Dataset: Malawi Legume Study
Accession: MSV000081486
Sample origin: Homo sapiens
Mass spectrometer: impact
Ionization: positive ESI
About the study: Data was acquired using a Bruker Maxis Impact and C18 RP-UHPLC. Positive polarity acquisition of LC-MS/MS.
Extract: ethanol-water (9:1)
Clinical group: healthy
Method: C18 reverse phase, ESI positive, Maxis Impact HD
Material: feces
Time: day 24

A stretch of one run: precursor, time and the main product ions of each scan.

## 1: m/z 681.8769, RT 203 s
365.1364:100 337.1029:60 366.1379:44 338.1078:19 339.1090:8 322.9197:4 343.9931:4 257.9802:4 368.1426:4 639.5421:4 364.3250:4 462.1689:4 601.3524:3 96.9334:3 266.9135:3 301.1937:3 353.1184:3 367.1436:3

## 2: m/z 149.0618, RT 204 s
149.0589:100 105.0326:29 125.0056:3 132.0023:2 106.0323:1

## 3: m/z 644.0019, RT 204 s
644.0099:100 641.0042:26 602.0250:13 337.0987:11 323.7615:11 129.0986:10 214.0917:10 315.1223:10 337.0655:10 359.9687:9 110.0307:9 288.9855:9 551.5080:9 487.7838:8 495.4946:8 519.8151:8 529.1789:8 622.0289:8

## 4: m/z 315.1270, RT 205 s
149.0589:100 150.0635:11 105.0341:10 149.0235:2 195.0184:1

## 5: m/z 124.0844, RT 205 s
124.0874:100 99.9504:7 84.9449:7 114.0431:6 96.0471:6 84.9597:5

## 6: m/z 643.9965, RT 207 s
149.0563:100 598.5484:93 130.1106:90 532.1824:88 371.9669:79 640.9932:79 407.0562:71 621.9089:71 585.0263:69 331.1848:67 339.0312:67 508.1538:67 131.0809:64 638.0726:64 168.9290:62 583.0053:62 588.0122:62 186.0738:60

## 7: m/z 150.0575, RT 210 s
105.0325:100 133.8895:19 106.0384:16 145.0135:14 75.0438:11 97.9980:11 127.0281:10 148.0240:10 146.0024:9

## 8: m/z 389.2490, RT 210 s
389.2502:100 193.0477:12 149.0582:12 147.0613:11 135.9704:11 201.0534:11 348.9937:11 300.2395:10 195.1229:10 255.1546:10 336.0906:10 374.2155:10 177.0502:9 345.8568:9 358.8626:9 118.0680:9 307.0944:9 288.7097:8

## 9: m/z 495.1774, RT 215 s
130.0649:100 337.1026:19 187.1706:11 291.2820:11 349.0798:11 221.1457:10 363.9048:10 197.0135:10 389.0203:10 427.4935:9 131.0056:9 136.9276:9 131.0681:9 388.1367:9 461.2195:8 295.0150:8 475.2216:8 176.0649:8

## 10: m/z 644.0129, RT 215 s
644.0101:100 149.0587:19 337.1033:12 641.3477:12 153.1977:10 583.0101:10 430.1312:10 642.3583:10 630.5888:9 556.4109:9 363.2203:8 250.9007:8 621.9938:8 601.3434:7 233.9849:7 158.9706:7 403.2419:7 470.0447:7

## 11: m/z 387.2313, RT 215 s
387.2352:100 212.0670:18 325.9719:17 149.9336:17 140.9979:15 201.1255:15 246.0384:15 385.1190:14 232.1217:13 354.1378:13 369.2035:13 124.0404:13 253.1577:13 294.0482:13 332.1273:13 288.8825:12 123.0773:12 131.0879:11

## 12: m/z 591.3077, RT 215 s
343.1662:100 589.3043:33 344.1688:19 442.2732:13 206.1133:11 337.1185:8 588.3041:8 279.1165:8 466.2456:7 256.1192:7 266.9851:7 386.9327:7 369.0435:7 329.8588:6 450.9685:6 237.0646:6 249.0426:6 319.9554:6

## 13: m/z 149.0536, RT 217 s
105.0326:100 146.0352:9 95.0470:7 77.0380:7 105.9877:6 106.0369:5 132.0026:4 131.0600:4 107.1123:4

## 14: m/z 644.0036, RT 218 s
644.0109:100 640.9977:31 86.0975:18 283.1388:11 194.1207:10 333.6625:10 120.0784:9 341.2426:9 344.1875:9 380.7638:9 411.1873:9 429.1838:9 495.5341:9 169.1342:8 567.0049:8 391.0897:8 255.2055:7 286.0279:7

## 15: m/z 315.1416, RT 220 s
149.0589:100 150.0625:11 105.0325:11 292.9659:1 254.9611:1 151.0659:1 229.0213:1

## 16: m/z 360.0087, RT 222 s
163.0752:100 105.0312:31 164.0779:14 197.0101:13 329.7871:13 336.9062:13 180.0290:11 313.1977:10 317.0110:10 297.9970:9 325.1880:9 243.9530:9 193.0786:9 193.1252:9 337.0743:8 179.0281:8 181.0199:8 277.2069:8

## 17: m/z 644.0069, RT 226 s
644.0097:100 78.0520:14 641.0087:13 337.1121:13 367.1838:13 316.0768:11 573.6064:11 159.0150:11 228.0618:11 297.2284:11 581.9844:11 127.1104:10 195.0156:10 149.0621:9 433.0040:9 436.0816:9 163.1092:9 321.9232:8

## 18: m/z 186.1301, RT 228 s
163.1130:100 181.1290:20 75.0261:18 84.9614:15 145.0514:15 117.9808:13 155.0565:11 127.0937:11 182.1249:10 107.9498:9 124.0800:9 95.0304:8 146.1057:8 169.0826:8 143.9960:8 162.0096:8 145.1030:7 77.0225:5

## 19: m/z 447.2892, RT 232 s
447.2910:100 407.0665:10 309.1415:8 421.8718:7 253.0580:7 302.9897:7 313.2052:7 338.9543:7 445.7299:7 163.0760:6 284.0313:6 317.1752:6 171.0902:6 149.0602:5 337.0971:5 247.9046:5 438.7182:5 445.2225:5

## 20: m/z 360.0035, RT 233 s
163.0740:100 105.0357:15 260.1126:14 358.2371:11 105.0195:10 349.2099:10 246.9509:10 164.0771:9 323.2518:9 232.8757:8 159.0892:7 166.0876:7 105.9796:7 129.0998:7 136.9175:7 148.0407:7 149.0544:7 335.0194:7

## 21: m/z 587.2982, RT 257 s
343.1642:100 344.1650:27 585.2800:17 466.2396:12 463.2033:11 465.2312:11 464.2193:11 337.1040:10 462.1913:10 301.1509:10 346.1887:9 330.1634:9 390.1996:8 180.1020:8 366.1516:6 384.3954:6 405.2152:6 338.9920:6

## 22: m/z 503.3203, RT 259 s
503.3236:100 333.0554:11 351.0349:11 342.0388:11 247.1926:10 258.1253:10 291.0165:10 310.8900:10 389.1504:10 420.7817:10 501.0980:10 105.0335:10 216.0198:10 294.2217:10 374.1951:9 115.0747:9 339.2206:9 381.0187:9

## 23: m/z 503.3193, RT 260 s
503.3175:100 188.9933:13 205.0207:13 263.1207:11 306.9385:11 84.0796:10 354.2573:10 209.1017:10 501.4677:9 167.1075:8 215.1734:8 277.1071:8 170.0679:8 179.0006:8 374.2051:8 455.1060:8 241.0672:7 297.0631:7

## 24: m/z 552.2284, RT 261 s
529.2142:100 413.2352:45 511.1966:35 431.2431:24 493.2032:22 512.1942:20 395.2277:19 215.1872:16 249.0235:14 469.2947:13 530.2238:13 331.1617:13 450.2717:13 501.5723:12 269.1089:12 352.9421:12 531.2217:12 541.0692:12

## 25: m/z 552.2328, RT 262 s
529.2149:100 413.2322:43 530.2176:32 431.2471:30 511.2038:23 493.1953:22 414.2402:20 395.2237:20 337.1024:19 190.9558:17 396.2231:16 269.1073:14 531.2219:12 347.0568:12 407.0698:12 213.0998:11 343.2203:10 394.6537:10

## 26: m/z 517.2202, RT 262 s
142.9372:100 517.2190:43 105.0311:17 151.0379:10 199.1544:10 244.1601:10 377.2697:10 489.1459:10 392.9175:9 458.1665:9 212.1406:9 314.0297:9 469.5114:9 405.1994:8 474.4951:8 432.1403:8 434.8849:8 248.9760:7

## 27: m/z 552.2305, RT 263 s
529.2153:100 413.2344:69 511.1924:45 395.2246:29 431.2402:27 494.1921:22 512.2054:21 432.2567:20 530.2227:19 395.1973:19 493.1889:18 531.2032:18 512.2817:16 267.0550:16 347.0541:15 470.9399:14 76.0597:13 77.0445:13

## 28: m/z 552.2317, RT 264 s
529.2161:100 413.2352:41 511.2056:37 530.2140:33 395.2208:24 414.2332:20 431.2461:18 513.1917:18 493.1884:15 494.1932:12 513.1642:12 337.1075:12 512.1993:11 361.0674:10 531.2228:10 497.0845:9 267.2086:9 169.0658:9

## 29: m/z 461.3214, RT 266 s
461.3256:100 429.0348:8 330.1385:7 343.2198:7 408.4938:7 85.1028:7 99.0259:7 371.0895:7 314.9578:6 417.3458:6 405.2212:6 183.1211:6 193.0383:6 230.0287:6 247.0484:6 419.1091:6 446.2401:6 405.0112:5

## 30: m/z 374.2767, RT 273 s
355.2623:100 356.2660:27 374.2762:9 239.1787:9 245.1532:7 213.1622:7 337.2516:6 254.2015:6 159.1170:6 145.0998:5 199.1482:5 227.1785:4 185.1324:4 357.2681:3 171.1162:3 147.1156:3 273.1848:3 227.1429:3

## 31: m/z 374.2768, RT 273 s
355.2629:100 356.2668:26 374.2773:10 239.1795:9 245.1533:8 337.2523:7 213.1631:6 199.1465:5 145.1010:5 254.2032:5 159.1166:5 357.2694:4 273.1841:4 185.1323:4 227.1768:4 171.1153:3 319.2430:3 133.1016:3

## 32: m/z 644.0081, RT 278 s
644.0087:100 177.0531:15 522.5938:15 485.1863:14 642.2050:14 365.1408:13 302.1232:11 228.8587:11 397.0716:11 602.0089:11 623.0034:11 149.0618:10 642.3284:10 338.2010:10 371.0155:10 604.9412:10 607.3106:10 307.9474:9

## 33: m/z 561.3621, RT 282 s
561.3638:100 367.3301:11 284.0337:11 182.9148:10 478.6694:10 119.0842:9 125.1327:8 195.1176:8 467.2691:8 181.0653:8 375.9976:8 251.1516:8 276.1548:8 466.8999:7 371.2510:7 294.9708:7 313.1572:7 492.1781:7

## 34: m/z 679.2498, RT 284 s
365.1354:100 337.1052:49 366.1383:23 338.1139:15 337.0684:5 164.9251:4 191.0480:4 546.1732:4 120.0842:4 199.0565:4 583.4027:4 125.0572:4 384.9083:3 434.9384:3 639.0035:3 250.8097:3 548.7275:3 404.9326:3

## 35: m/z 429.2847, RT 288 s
429.2788:100 149.0712:12 417.4710:11 355.1802:10 290.0703:9 259.0401:9 413.2818:9 421.9857:9 213.0101:9 149.1363:8 374.2823:8 420.5020:8 254.9301:8 361.7987:8 240.9352:8 394.2705:8 89.0513:7 99.0799:7

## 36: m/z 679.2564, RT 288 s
365.1352:100 337.1055:62 366.1398:31 338.1047:19 439.1961:4 365.0795:4 239.0124:4 105.9231:4 197.1308:4 610.8423:4 185.1318:4 197.0140:4 295.1315:4 159.0079:3 480.2048:3 677.0776:3 365.0297:3 578.2820:3

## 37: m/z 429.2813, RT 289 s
429.2805:100 105.0328:12 413.3069:11 177.0144:11 199.1511:10 332.1776:10 371.0890:10 270.0859:9 351.7276:8 427.1120:8 387.2399:8 402.0275:8 279.2387:8 382.0453:8 121.1034:7 418.1780:7 269.1917:7 178.9905:7

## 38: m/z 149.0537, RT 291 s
105.0334:100 146.0401:7 130.0896:7 132.0028:4

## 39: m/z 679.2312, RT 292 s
365.1365:100 337.1069:35 366.1392:18 338.1075:13 361.1751:4 288.3334:4 529.0207:3 168.0566:3 296.8616:3 492.4687:3 244.0180:3 677.2978:3 536.5549:3 583.1204:3 186.0009:3 208.9583:3 367.1500:3 474.2855:3

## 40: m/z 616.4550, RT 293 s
539.9999:100 245.9371:63 393.9710:60 351.9588:58 413.9735:56 243.9397:55 616.4615:52 246.9240:47 289.9405:46 228.9080:42 477.9885:40 212.9176:40 475.9945:40 455.9926:33 558.0157:33 269.9373:31 204.9720:29 248.9175:28

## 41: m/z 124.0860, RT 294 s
124.0867:100 115.9616:7

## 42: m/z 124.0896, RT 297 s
124.0871:100 107.0098:8 88.0291:7 122.0246:5

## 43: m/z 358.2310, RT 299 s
358.2273:100 163.0736:37 342.1940:28 343.1987:17 185.0150:12 310.0342:11 356.2793:11 284.1453:9 144.1009:9 196.1421:9 161.1286:8 269.1690:8 149.0593:8 339.0116:8 85.0276:7 158.0102:7 219.1364:7 243.9337:7

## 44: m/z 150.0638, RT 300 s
105.0340:100 150.0644:69 132.1020:17 122.0206:14 86.9927:12

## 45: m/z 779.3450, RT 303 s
437.1919:100 438.1945:40 365.1338:19 757.9922:12 762.9492:9 343.1404:9 173.0900:8 371.1045:8 591.1537:8 300.1315:8 157.1046:8 361.1784:8 485.0569:8 640.0737:8 158.0423:7 319.1806:7 519.6013:7 568.9655:7

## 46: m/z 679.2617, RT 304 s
365.1366:100 337.1024:56 366.1421:25 338.1030:10 363.1685:6 367.1408:6 366.1060:5 408.1907:5 419.9934:4 215.0213:4 223.0851:4 252.1308:4 664.4133:4 272.8704:4 365.1845:4 124.0325:4 189.0364:3 497.3221:3

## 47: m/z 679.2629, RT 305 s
365.1354:100 337.1028:53 366.1382:21 338.1096:21 367.1402:6 639.2796:4 353.0759:4 512.8093:4 583.1645:4 262.0402:3 414.9074:3 457.0211:3 253.0974:3 327.0633:3 159.0231:3 201.1658:3 538.5146:3 261.1815:3

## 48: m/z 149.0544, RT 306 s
105.0327:100 95.1309:15 147.0403:10 123.9597:7

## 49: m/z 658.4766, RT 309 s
117.0904:100 175.1313:39 233.1747:23 291.2122:12 373.0791:11 349.2533:11 149.0645:10 508.1476:10 285.9728:9 592.0097:9 616.8104:9 407.3044:9 465.3221:9 215.1031:8 337.0978:8 355.1826:8 519.9249:8 474.3337:8

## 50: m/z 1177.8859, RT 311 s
357.2784:100 785.5934:38 358.2827:32 786.5953:17 375.2899:12 275.2023:6 175.1474:3 787.6017:3 376.2940:3 247.1792:3 749.5703:2 767.5723:2 195.1378:2 245.2173:2 181.1252:1 207.1383:1 339.2689:1 357.1635:1

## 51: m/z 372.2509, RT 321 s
356.2111:100 357.2180:36 268.2630:32 358.2215:23 370.2925:23 251.1511:15 348.9965:15 83.0841:15 341.1900:13 85.0289:13 358.0219:13 263.9667:12 184.0375:11 328.2005:11 340.1700:11 204.9670:11 119.0841:10 249.9279:10

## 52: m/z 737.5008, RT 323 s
737.5034:100 184.0698:24 239.1187:10 521.2870:8 232.1078:8 393.0715:7 185.0784:6 669.7806:6 676.0022:6 702.9072:6 735.8036:6 705.9238:6 563.3647:5 517.0405:5 220.9344:5 726.9658:5 152.9931:5 425.0894:5

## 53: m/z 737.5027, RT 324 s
737.5001:100 184.0750:4 734.5767:4 712.3298:3 207.0229:3 735.5508:3 380.2906:3 592.3113:2 371.1647:2 722.4779:2 706.7911:2 426.9533:2 433.8928:2 248.0210:2 412.6698:2 334.9427:2 613.2003:2 534.2401:2

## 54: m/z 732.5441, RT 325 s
732.5453:100 117.0885:54 184.0706:28 715.5300:28 83.0883:22 508.8448:20 407.0561:19 716.5254:18 135.1002:18 337.1005:18 454.8689:18 172.9521:17 289.0719:17 143.0437:16 539.3132:16 243.0534:15 403.2312:15 639.2198:14

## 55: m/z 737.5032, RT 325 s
737.5024:100 734.5701:4 184.0735:3 682.0030:3 733.5317:3 735.9238:2 561.8736:2 135.1009:2 735.4728:2 165.0899:2 258.0114:2 288.9069:2 174.9852:1 577.8031:1 168.1135:1 394.9695:1 492.0888:1 158.0163:1

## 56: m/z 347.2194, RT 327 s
347.2182:100 314.1283:11 195.0594:10 99.9708:8 127.0862:8 251.1257:7 331.0611:7 185.0419:7 219.0818:7 220.9677:7 310.2662:7 105.0343:7 132.0996:7 339.0292:7 343.8181:7 216.1052:6 239.2113:6 243.0544:6

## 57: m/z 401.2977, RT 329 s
401.2951:100 384.3033:38 399.3012:33 383.2926:26 376.9993:16 149.0570:15 159.0565:15 399.1831:14 399.1490:13 197.0116:13 381.9990:12 384.1795:12 99.0430:11 399.3420:10 389.2175:10 178.1045:10 380.0160:10 295.9684:9

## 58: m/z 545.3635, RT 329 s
545.3646:100 146.0828:17 542.2861:11 489.1867:11 477.2024:8 448.9876:8 462.3197:8 464.3310:8 280.0510:8 211.9818:7 389.0892:7 507.4914:7 543.3104:7 145.1051:7 504.3051:6 142.9992:6 233.0774:6 150.0556:6

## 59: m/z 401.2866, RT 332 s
401.2855:100 399.3097:31 383.3324:14 384.3127:12 218.0410:10 349.2998:10 251.0427:9 138.9913:9 123.9956:8 176.0184:8 223.0468:8 248.0139:8 200.1523:8 213.0173:8 211.1808:7 367.0005:7 382.7353:7 256.0549:7

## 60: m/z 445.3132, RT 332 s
445.3152:100 299.2631:13 395.1147:8 128.0089:7 102.9709:6 143.0820:6 159.0017:6 420.5063:6 443.3365:6 151.0228:6 413.2101:6 215.0281:6 286.8892:6 389.2631:6 216.0768:5 281.1922:5 351.1470:5 419.8366:5

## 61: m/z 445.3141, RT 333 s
445.3122:100 443.3441:15 389.1692:13 285.2443:12 443.2391:12 337.0967:10 391.1803:10 85.0286:9 167.1087:9 387.2101:9 419.7787:9 316.1161:8 149.0461:8 210.0255:8 160.9651:8 249.2077:8 417.1765:8 342.9364:7

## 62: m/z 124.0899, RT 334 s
124.0877:100 96.7577:4

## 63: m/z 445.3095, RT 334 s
389.0566:100 337.1163:94 215.0205:87 214.9796:84 132.1010:77 197.9819:77 224.9547:74 351.9531:74 163.0769:71 203.0331:71 257.0153:71 263.0848:71 378.7615:68 402.0350:68 163.0023:65 189.9571:65 267.0626:65 126.0874:61

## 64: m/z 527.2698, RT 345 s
142.9368:100 302.8932:16 338.1048:14 184.0770:14 429.2813:12 506.5612:12 450.0205:12 197.0065:11 313.9319:10 525.3986:10 172.0788:10 142.9158:10 341.0409:9 213.0089:9 524.3807:8 246.9949:8 434.2746:8 387.2908:8

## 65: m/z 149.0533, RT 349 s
105.0313:100 119.0172:19

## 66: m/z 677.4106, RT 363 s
365.1374:100 677.4080:75 337.1061:66 366.1425:21 538.5235:15 338.1115:13 365.0775:9 631.3889:6 674.4793:6 523.3940:5 669.7962:5 367.1587:5 212.0933:4 316.1187:4 337.2395:4 191.0477:4 538.0081:4 87.0409:4

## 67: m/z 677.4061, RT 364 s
365.1368:100 337.1042:32 677.4160:30 366.1420:20 338.1111:10 631.4106:7 184.0714:7 227.1784:7 240.2620:6 662.9113:6 186.9115:5 675.1072:5 536.5200:5 614.8969:5 538.4922:5 280.0954:5 447.2922:5 520.5084:5

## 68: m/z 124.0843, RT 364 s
124.0871:100 102.9715:5 107.0585:3 83.0557:3 85.0400:3

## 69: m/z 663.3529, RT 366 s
337.1030:100 661.4416:18 338.1064:13 353.0864:4 618.0831:4 661.6768:4 641.5371:3 660.4053:3 331.2209:3 351.1118:3 616.2888:3 656.0964:3 478.3264:3 519.3362:3 188.9288:3 306.9553:3 317.0124:3 378.0593:3

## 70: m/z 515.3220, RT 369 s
515.3228:100 459.2553:40 104.1094:11 313.2745:10 99.9872:7 146.9851:7 489.2138:7 337.1004:7 340.2874:7 356.0358:7 460.2524:7 365.1439:7 183.0805:6 185.2018:6 86.0929:6 370.2322:6 387.0537:6 140.0709:5

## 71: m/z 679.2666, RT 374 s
365.1348:100 337.1033:53 366.1339:20 338.1082:10 538.5096:9 367.1417:7 539.5159:6 677.4059:6 365.1882:5 579.7280:4 364.2907:4 359.0374:4 217.1541:3 326.3187:3 509.1183:3 364.9972:3 645.3547:3 283.9500:3

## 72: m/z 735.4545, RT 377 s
735.4511:100 184.0739:62 733.5903:17 690.4500:14 337.1149:11 732.5518:10 733.5495:10 242.2906:10 204.0846:8 427.2304:7 713.0354:7 490.1849:7 168.0789:7 193.9637:7 557.0387:7 654.4355:7 698.2101:7 732.5155:7

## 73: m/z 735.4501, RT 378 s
735.4515:100 184.0752:35 689.4501:11 365.1341:11 177.1131:11 89.0597:10 732.5605:10 477.6520:9 400.9994:9 442.2483:9 732.4525:8 417.8892:8 628.8981:8 168.0664:7 243.0637:7 353.3030:7 631.4122:7 397.1803:7

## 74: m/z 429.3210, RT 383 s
429.3174:100 426.3596:18 159.0805:13 195.1665:12 251.1292:11 201.1423:11 427.3671:11 120.0654:9 153.0829:9 97.1028:9 319.9564:9 391.3287:9 121.0972:8 375.2375:8 427.2012:8 109.1021:7 215.1153:7 368.1906:7
